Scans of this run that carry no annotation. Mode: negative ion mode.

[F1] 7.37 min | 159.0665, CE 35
INTENSE: 78.9176 118.9409 61.9871 159.0664 65.0133 106.0398 132.0556 | MODERATE: 74.9925 85.0282 118.0397 115.0753 93.0526 119.0478 136.9514 | FAINT: 76.9901 71.0125 57.0334 97.0645 115.0389 91.0289 97.0282 129.0181

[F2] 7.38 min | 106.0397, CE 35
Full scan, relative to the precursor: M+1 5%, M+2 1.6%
INTENSE: 106.0398 | MODERATE: 65.0133 64.0180 | FAINT: 59.9953 79.0288

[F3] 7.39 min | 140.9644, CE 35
INTENSE: 74.9926 | MODERATE: 96.9589 | FAINT: 63.9613 140.9644

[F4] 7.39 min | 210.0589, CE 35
INTENSE: 210.0588 141.0005 156.0115 | MODERATE: 64.9690 63.9612 | FAINT: 92.0493 183.0666 146.0965 61.9871 93.0333 156.0559

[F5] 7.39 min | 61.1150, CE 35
INTENSE: 60.9918

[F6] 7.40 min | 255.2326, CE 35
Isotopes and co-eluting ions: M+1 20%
INTENSE: 255.2328

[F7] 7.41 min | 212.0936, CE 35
INTENSE: 64.9690 148.1122 63.9612 141.0005 146.0965 | MODERATE: 92.0493 156.0115 136.0427 | FAINT: 93.0333 134.0269

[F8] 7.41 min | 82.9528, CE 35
INTENSE: 82.9529 | FAINT: 66.9580

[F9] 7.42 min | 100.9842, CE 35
INTENSE: 74.9925 56.9945 | MODERATE: 60.9919 58.0286 84.9578

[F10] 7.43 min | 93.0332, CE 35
INTENSE: 93.0333 | FAINT: 73.0102 65.0132 74.9895 65.9973 65.0384 66.0166

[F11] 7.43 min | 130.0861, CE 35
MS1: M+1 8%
INTENSE: 130.0862 | MODERATE: 65.0132 | FAINT: 89.0132 76.9169

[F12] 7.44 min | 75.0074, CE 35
INTENSE: 59.9661

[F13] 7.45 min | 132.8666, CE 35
INTENSE: 132.8668 | MODERATE: 93.0001 | FAINT: 74.9895 65.0133 106.0399 91.0289 74.9925 87.1177 92.0322 100.8996

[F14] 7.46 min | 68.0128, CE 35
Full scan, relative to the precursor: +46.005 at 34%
INTENSE: 68.0129 50.0024 | FAINT: 65.9973 57.8165 52.3328 64.1882 60.3667 50.2349

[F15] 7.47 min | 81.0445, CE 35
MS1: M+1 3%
INTENSE: 81.0445 | MODERATE: 65.0132 | FAINT: 64.0180 58.8929

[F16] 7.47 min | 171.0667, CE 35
INTENSE: 171.0668 96.9588 144.0556 | MODERATE: 65.0133 89.0133 105.0446 130.0397 127.0752 106.0398 | FAINT: 129.0447 78.9577 81.0445 155.1614 152.9850 130.0450 55.0527 63.9393 88.0081

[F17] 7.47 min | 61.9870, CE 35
INTENSE: 61.9871 | MODERATE: 61.9951

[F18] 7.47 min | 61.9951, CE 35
INTENSE: 61.9871 | MODERATE: 61.9951

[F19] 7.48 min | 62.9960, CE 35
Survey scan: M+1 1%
INTENSE: 62.9961 | FAINT: 60.9918

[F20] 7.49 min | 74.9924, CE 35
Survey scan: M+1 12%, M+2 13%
INTENSE: 74.9926 | FAINT: 59.9661

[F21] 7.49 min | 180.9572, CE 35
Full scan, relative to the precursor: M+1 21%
INTENSE: 74.9926 140.9646 | MODERATE: 158.9754 | FAINT: 80.9156 180.9570 61.9871

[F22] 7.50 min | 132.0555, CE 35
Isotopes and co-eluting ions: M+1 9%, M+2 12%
INTENSE: 91.0289 132.0556 67.0289 | MODERATE: 105.0445 81.0446 65.0132 | FAINT: 64.0181 77.0132 93.0000 50.0022 103.1372

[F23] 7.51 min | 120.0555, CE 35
INTENSE: 120.0555 | FAINT: 61.9870 103.9188 65.0132 50.0020 61.0692

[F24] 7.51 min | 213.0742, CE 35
INTENSE: 213.0779 | MODERATE: 64.9690 149.1154 63.9612 | FAINT: 147.0998 142.0041 141.0005 93.0526 92.0493 136.0427 157.0152 137.0461 156.0114 148.1122 65.9684 146.0965 66.9649

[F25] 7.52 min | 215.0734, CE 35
INTENSE: 215.0735 | MODERATE: 66.9648 149.1155 65.9570 | FAINT: 147.0997 144.0079 143.9996 93.0527 148.9610 142.9963 92.0493 61.9871 159.0108 138.0385 158.0075 139.0418 153.1274 64.9689 174.9403 132.9831 74.9926 192.9511

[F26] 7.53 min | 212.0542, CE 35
INTENSE: 64.9690 148.1122 63.9612 141.0006 146.0965 | MODERATE: 92.0493 136.0427 156.0115 | FAINT: 93.0333 134.0270 91.9801

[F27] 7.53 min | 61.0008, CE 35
INTENSE: 60.9919

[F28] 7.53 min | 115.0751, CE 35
INTENSE: 115.0753 | MODERATE: 59.0126 74.9925 71.0489 71.0126 | FAINT: 73.0395 72.9597 73.0349 61.0933 89.9138 73.0427

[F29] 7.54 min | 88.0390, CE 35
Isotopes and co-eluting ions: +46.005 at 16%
INTENSE: 88.0392 | MODERATE: 59.0304

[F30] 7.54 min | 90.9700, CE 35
INTENSE: 90.9701 74.9895 | MODERATE: 50.0024 | FAINT: 64.0181 59.0127 59.9660 75.9610 62.9358 60.9033

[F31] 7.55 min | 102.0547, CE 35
INTENSE: 102.0548 73.0283 61.9871 | FAINT: 69.6351 91.5661 65.4273 99.8120 84.1841 91.8056 72.7497 98.6988 89.6370 66.3947 66.8273 99.4506 60.8257

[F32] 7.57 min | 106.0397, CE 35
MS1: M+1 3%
INTENSE: 106.0398 | MODERATE: 65.0133 64.0180 | FAINT: 59.9953 79.0289 60.9745 65.0727

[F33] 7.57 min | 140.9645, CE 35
INTENSE: 74.9926 | MODERATE: 96.9589 | FAINT: 63.9612 140.9646 75.9934

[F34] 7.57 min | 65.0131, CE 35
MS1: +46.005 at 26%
INTENSE: 65.0133 | FAINT: 62.9628

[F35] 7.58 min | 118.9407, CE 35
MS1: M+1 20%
INTENSE: 118.9409 | MODERATE: 95.9509 94.9795 | FAINT: 91.0289 76.9688 75.0074 73.0281 68.0130 65.0132 80.0746 75.9561 64.0533

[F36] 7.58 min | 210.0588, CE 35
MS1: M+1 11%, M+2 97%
INTENSE: 210.0589 141.0005 156.0116 | MODERATE: 64.9690 63.9612 | FAINT: 92.0494 183.0673 61.9871 146.0966 156.0556 91.0413 93.0334

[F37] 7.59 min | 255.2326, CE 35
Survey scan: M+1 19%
INTENSE: 255.2327

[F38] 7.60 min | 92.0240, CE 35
INTENSE: 65.0133 92.0241 | FAINT: 50.0024 75.8815 76.0124 62.9869 80.9273

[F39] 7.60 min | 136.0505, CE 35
INTENSE: 136.0506 118.0399 96.0315 109.0397 109.9408 65.9973 95.0238 | MODERATE: 58.0493 93.0445 67.0289 89.0692 65.0132 95.1192 103.9830 64.9637 63.9094

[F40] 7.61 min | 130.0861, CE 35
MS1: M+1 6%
INTENSE: 130.0862 | FAINT: 65.0132 89.0132 103.9188 103.0290 76.0286

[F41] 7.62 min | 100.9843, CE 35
INTENSE: 74.9925 56.9945 | MODERATE: 60.9919 64.0439 57.0333

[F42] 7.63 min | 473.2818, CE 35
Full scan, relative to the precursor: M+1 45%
INTENSE: 473.2823 | FAINT: 205.1591 457.2518 72.9788 439.4541 166.0535 58.9272 188.0371

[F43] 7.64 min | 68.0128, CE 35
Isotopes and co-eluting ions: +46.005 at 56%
INTENSE: 68.0129 50.0024 | FAINT: 65.9973 54.2358 64.3596 61.9157

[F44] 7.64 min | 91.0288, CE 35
INTENSE: 91.0289 | MODERATE: 50.0024 74.9895 | FAINT: 64.0180 75.9610 65.0133 59.9661 59.0126 64.0055 56.0409

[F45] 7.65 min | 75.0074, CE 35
INTENSE: 59.9661

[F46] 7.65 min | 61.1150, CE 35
INTENSE: 60.9919

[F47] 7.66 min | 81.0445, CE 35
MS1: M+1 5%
INTENSE: 81.0446 | MODERATE: 65.0133 | FAINT: 64.0180 63.9614 50.9860

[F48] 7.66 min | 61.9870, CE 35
INTENSE: 61.9871 | MODERATE: 61.9951

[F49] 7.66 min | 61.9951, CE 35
INTENSE: 61.9871 | MODERATE: 61.9951

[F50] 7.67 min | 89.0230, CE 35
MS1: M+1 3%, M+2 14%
INTENSE: 89.0231 | FAINT: 71.0126 87.0074 73.0930 81.0905 59.8943 55.0842

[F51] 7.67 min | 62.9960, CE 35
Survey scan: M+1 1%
INTENSE: 62.9961 | FAINT: 60.9919

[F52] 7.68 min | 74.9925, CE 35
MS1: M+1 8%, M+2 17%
INTENSE: 74.9925 | FAINT: 59.9660

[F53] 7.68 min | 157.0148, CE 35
INTENSE: 157.0151 90.9701 93.0526 | MODERATE: 130.0399 74.9925 92.0493 | FAINT: 65.0132 115.0289 79.9799 78.9720 89.0133 91.0290 133.9844 113.0597 134.9721

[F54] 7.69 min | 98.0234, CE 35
INTENSE: 98.0235 | FAINT: 88.0586 78.9795

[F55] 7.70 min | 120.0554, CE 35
INTENSE: 120.0556 | MODERATE: 61.9871 | FAINT: 65.0133 103.9189 79.0289 61.9855 93.0448

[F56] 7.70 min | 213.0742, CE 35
INTENSE: 213.0780 | MODERATE: 64.9690 149.1155 | FAINT: 63.9612 147.0999 142.0042 141.0005 93.0527 92.0493 136.0427 157.0152 65.9684 156.0115 148.1122 137.0464 146.0965 66.9648

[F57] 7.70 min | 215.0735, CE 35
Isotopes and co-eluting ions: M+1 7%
INTENSE: 215.0735 | MODERATE: 66.9648 149.1154 65.9570 | FAINT: 147.0999 144.0081 143.9997 148.9608 142.9964 93.0526 92.0493 138.0386 159.0108 61.9871 139.0420 153.1276 158.0074 174.9403 192.9504 172.0031 132.9833 171.0190

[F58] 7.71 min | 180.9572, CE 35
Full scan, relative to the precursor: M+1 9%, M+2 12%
INTENSE: 74.9925 140.9645 | MODERATE: 158.9752 | FAINT: 180.9570 80.9155 61.9871

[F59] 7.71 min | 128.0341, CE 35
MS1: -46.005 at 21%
INTENSE: 128.0342 | FAINT: 79.9561 63.9663

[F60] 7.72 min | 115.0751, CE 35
INTENSE: 115.0753 | MODERATE: 73.0395 59.0126 74.9925 71.0489 71.0127 | FAINT: 89.0133

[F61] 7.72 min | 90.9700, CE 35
INTENSE: 90.9701 | MODERATE: 50.0024 74.9895 | FAINT: 64.0181 75.9609 59.9660 65.0133

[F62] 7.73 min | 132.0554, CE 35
INTENSE: 91.0289 132.0556 67.0289 105.0445 | MODERATE: 81.0446 93.0001 65.0133 | FAINT: 64.0180 77.0132 50.0025 96.0732 74.9927 87.9775 61.9519

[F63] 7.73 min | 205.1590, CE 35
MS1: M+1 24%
INTENSE: 205.1592 | FAINT: 166.0534 56.9946 125.8988 61.9871 123.9010 164.9702 59.9841 189.1279

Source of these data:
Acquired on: Q Exactive
Preparation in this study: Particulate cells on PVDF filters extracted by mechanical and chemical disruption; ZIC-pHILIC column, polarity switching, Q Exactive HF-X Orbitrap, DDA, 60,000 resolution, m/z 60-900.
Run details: latitude and longitude as deposited: 48.15 N, 123.01 W; treatment: 13C7,15N-labelled homarine; method: HILIC negative mode DDA; dose: 90 nM; time: 48 hours; material: marine particulate matter on filter; setting: Puget Sound seawater, 8 m depth, summer
Title: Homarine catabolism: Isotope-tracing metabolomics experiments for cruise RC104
